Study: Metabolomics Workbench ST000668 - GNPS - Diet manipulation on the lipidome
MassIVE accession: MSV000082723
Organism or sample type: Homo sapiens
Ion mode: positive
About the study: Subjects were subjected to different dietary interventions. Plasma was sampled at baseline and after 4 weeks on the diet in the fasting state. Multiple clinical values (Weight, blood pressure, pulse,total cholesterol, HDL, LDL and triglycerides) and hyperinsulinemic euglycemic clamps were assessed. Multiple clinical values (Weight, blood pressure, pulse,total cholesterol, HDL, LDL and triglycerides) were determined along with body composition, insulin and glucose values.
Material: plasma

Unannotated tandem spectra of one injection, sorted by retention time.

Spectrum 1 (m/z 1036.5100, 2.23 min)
strong (>30%): 531.2718 548.2979 576.3286
medium (5-30%): 1036.5039 397.1988
weak (<5%): 263.1261 119.0848 411.1773 307.1158 506.3556 547.2655 133.0638

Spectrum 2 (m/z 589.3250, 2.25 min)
strong (>30%): 589.3257
medium (5-30%): 531.2726 59.0631 399.3061
weak (<5%): 530.3531 531.3835 397.1996 411.1779 119.0856 471.2836 263.1267 133.0645 307.1165 531.1620 472.2887 587.4432 235.1485

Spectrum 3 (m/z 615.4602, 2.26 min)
strong (>30%): 589.3241 615.4564
medium (5-30%): 531.2755 551.4323 331.2142 589.4302
weak (<5%): 399.3055 313.2032 596.4304 611.4079 558.4546 594.4780 471.2780 337.2310 576.4836 531.3874 530.3528 576.4578

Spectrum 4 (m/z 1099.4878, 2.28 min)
strong (>30%): 553.2546 569.2280 672.5231 778.5330
medium (5-30%): 814.5557 1083.5201 796.5468 1099.5039
weak (<5%): 459.2803 589.3325 662.4261 672.4152 184.0719 615.4543 615.4788 827.5132 1083.6388 612.4681

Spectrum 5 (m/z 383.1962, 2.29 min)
strong (>30%): 355.2801 383.1980
medium (5-30%): 331.2147 313.2024 119.0853 355.2513 373.2630
weak (<5%): 301.2110 147.1157 147.0793 327.1324 355.1214 83.0506 159.0190 283.1439 211.0506 184.0715 323.1754

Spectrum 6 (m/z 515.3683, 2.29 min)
strong (>30%): 383.1970 355.2792 383.3297
medium (5-30%): 301.2111 313.2045 373.2595 331.2193 147.1154 515.3686 355.2506
weak (<5%): 381.9752 331.2044 211.0494 415.3055 147.0782 159.0154 323.1678 265.1754

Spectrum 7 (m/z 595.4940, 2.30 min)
strong (>30%): 383.1958 355.2792 383.3284
medium (5-30%): 515.3657 577.4855 559.4667 560.4680 313.2016 331.2105 405.3807 373.2610 301.2068 535.1892 184.0723 265.1756 415.3000 435.3468
weak (<5%): 279.2326

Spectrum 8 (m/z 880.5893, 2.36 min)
strong (>30%): 633.4514 584.4712
medium (5-30%): 371.2256 531.2733 548.2994
weak (<5%): 573.4144 546.3519 350.3256 567.4484 591.4219 151.0958 119.0843 397.1953 184.0719 844.5475 862.5381 355.2812 631.4202

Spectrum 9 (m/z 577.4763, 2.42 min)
strong (>30%): 531.2742 119.0850 531.3818
medium (5-30%): 532.2761 577.4818 133.0645 472.3045 397.2003 120.0885 263.1285 352.3197 335.2979 471.3022 411.1809
weak (<5%): 235.1461 559.4765 264.1356 531.4182

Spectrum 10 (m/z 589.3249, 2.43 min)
strong (>30%): 589.3264 531.2722 59.0620 532.2767 577.3330 531.3806
medium (5-30%): 577.4810 472.3051 397.2011 263.1255 411.1768 352.3179
weak (<5%): 559.4730 398.2047 307.1177 335.2914 339.2155 577.4178

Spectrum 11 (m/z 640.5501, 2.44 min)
strong (>30%): 589.4280 615.4587 589.3256 640.5483
medium (5-30%): 531.2726 577.3365 532.2753 577.4719 531.3807 580.4975 559.4714
weak (<5%): 595.4818 327.2202 297.2416 279.2290 598.5108 337.2392 315.2587

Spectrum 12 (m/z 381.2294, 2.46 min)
strong (>30%): 339.2189 327.2213
medium (5-30%): 300.2907 357.2277 327.0831 240.1624
weak (<5%): 153.0714

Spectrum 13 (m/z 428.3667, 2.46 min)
strong (>30%): 339.2183 428.3724 327.2262 381.2635 300.2880
medium (5-30%): 399.2802 321.2089 357.2285 85.0288 327.0755 327.1998 144.1012 60.0829 233.0317 381.2187 381.2446
weak (<5%): 300.2766 141.0694

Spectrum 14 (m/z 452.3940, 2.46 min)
strong (>30%): 239.1460 428.3701 452.3922 133.0842 327.2246 339.2195 435.3623
medium (5-30%): 381.2674 327.0768 89.0602 300.2859 177.1110 300.1531 151.0998
weak (<5%): 369.3015 382.2707 441.2922 321.2051

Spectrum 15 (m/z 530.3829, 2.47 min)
strong (>30%): 496.4183 283.1740 530.3760
medium (5-30%): 479.3940 522.3514 471.3050 496.3376 452.3888 177.1115 184.0712
weak (<5%): 239.1493 428.3666 435.3666 341.3012 381.2730 339.2143 327.2269 427.2954

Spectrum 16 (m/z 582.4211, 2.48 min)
strong (>30%): 524.3696 562.3236
medium (5-30%): 184.0723 545.3997 582.4205 503.2515 496.4181
weak (<5%): 506.3604 530.3750 471.3004 283.1733 479.3917

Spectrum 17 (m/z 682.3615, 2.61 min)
strong (>30%): 682.3608
medium (5-30%): 659.2855 637.3036 581.2410
weak (<5%): 525.1783 680.1750

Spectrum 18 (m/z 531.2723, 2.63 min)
strong (>30%): 119.0854 531.2726 239.1488 452.3930
medium (5-30%): 413.3236 435.3664 133.0637 397.2010 133.0842 263.1261
weak (<5%): 411.1781 307.1179 177.1112 195.1243 135.0806 235.1471 117.0688 243.0991

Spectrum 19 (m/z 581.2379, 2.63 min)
strong (>30%): 581.2411 531.2695 550.3815
medium (5-30%): 452.3929 239.1479 184.0722 533.2769 525.1758 413.3210 435.3683 337.0216 263.1270 397.1964 393.0818
weak (<5%): 411.1794 532.3785 307.1139 469.1109

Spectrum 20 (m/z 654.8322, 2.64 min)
strong (>30%): 637.3017 638.3061 581.2397 582.2448
medium (5-30%): 525.1791 337.0232 526.1821 393.0855
weak (<5%): 469.1163 639.3168 635.2632 394.0887 654.8303

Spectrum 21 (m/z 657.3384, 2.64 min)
strong (>30%): 640.3135 581.2410 637.3033 638.3070
medium (5-30%): 582.2446 584.2502 657.3387 525.1784 583.2463 526.1815 639.3094 337.0228 393.0846
weak (<5%): 469.1151 528.1871 527.1844 654.3298 655.3346

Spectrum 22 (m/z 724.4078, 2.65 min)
strong (>30%): 724.4085
medium (5-30%): 675.2593 88.1131 640.3108
weak (<5%): 584.2497 637.3040 659.2836 638.3074 660.2877 583.2471 657.3407 581.2402 582.2443 639.3142 675.4433 722.0929

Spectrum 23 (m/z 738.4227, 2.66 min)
strong (>30%): 724.4081 738.4175
medium (5-30%): 637.3019 102.1280 675.2573 581.2411
weak (<5%): 640.3131 659.2875 735.2664 102.0916 584.2490 525.1741 657.3337

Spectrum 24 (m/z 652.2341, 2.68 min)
strong (>30%): 638.3071 582.2448
medium (5-30%): 526.1808 581.2396 525.1777 337.0232 393.0836
weak (<5%): 635.2836 394.0869 338.0243 621.3080 470.1191 469.1148 637.3071 636.2625

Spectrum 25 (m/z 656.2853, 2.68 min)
strong (>30%): 639.3089 583.2479
medium (5-30%): 582.2452 638.3074 527.1852
weak (<5%): 526.1824 637.2999 581.2405 394.0883 525.1783

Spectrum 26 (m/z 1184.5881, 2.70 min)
strong (>30%): 531.2736 1184.5981 637.3043
medium (5-30%): 548.3000 581.2417 638.3068
weak (<5%): 654.3296 397.1999 411.1791 119.0852 582.2429 307.1166 972.4796

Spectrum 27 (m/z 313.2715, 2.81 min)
strong (>30%): 313.2711 149.0219
medium (5-30%): 91.0550 205.0849 191.0711 209.0773 57.0724
weak (<5%): 268.2679 71.0921 170.0892 57.0330 295.2162 205.1023 69.0706 59.0669 123.1190 57.0834

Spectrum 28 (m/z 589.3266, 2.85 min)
strong (>30%): 531.2725 553.2545 59.0630 589.3239 576.3302
medium (5-30%): 263.1274 397.2012 119.0858 411.1815
weak (<5%): 133.0665 307.1174 419.1805 237.1667 135.0814 576.4008 243.1000

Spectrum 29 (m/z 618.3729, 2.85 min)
strong (>30%): 531.2729 589.3267 553.2543 576.3319 618.3768
medium (5-30%): 88.1130 397.2011
weak (<5%): 589.4340 263.1252 411.1791 119.0855 307.1198 529.5757 419.1830 397.2151

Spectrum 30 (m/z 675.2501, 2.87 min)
strong (>30%): 659.2856
medium (5-30%): 637.3038 675.2574 581.2399
weak (<5%): 525.1790 184.0723 553.2548 589.3253
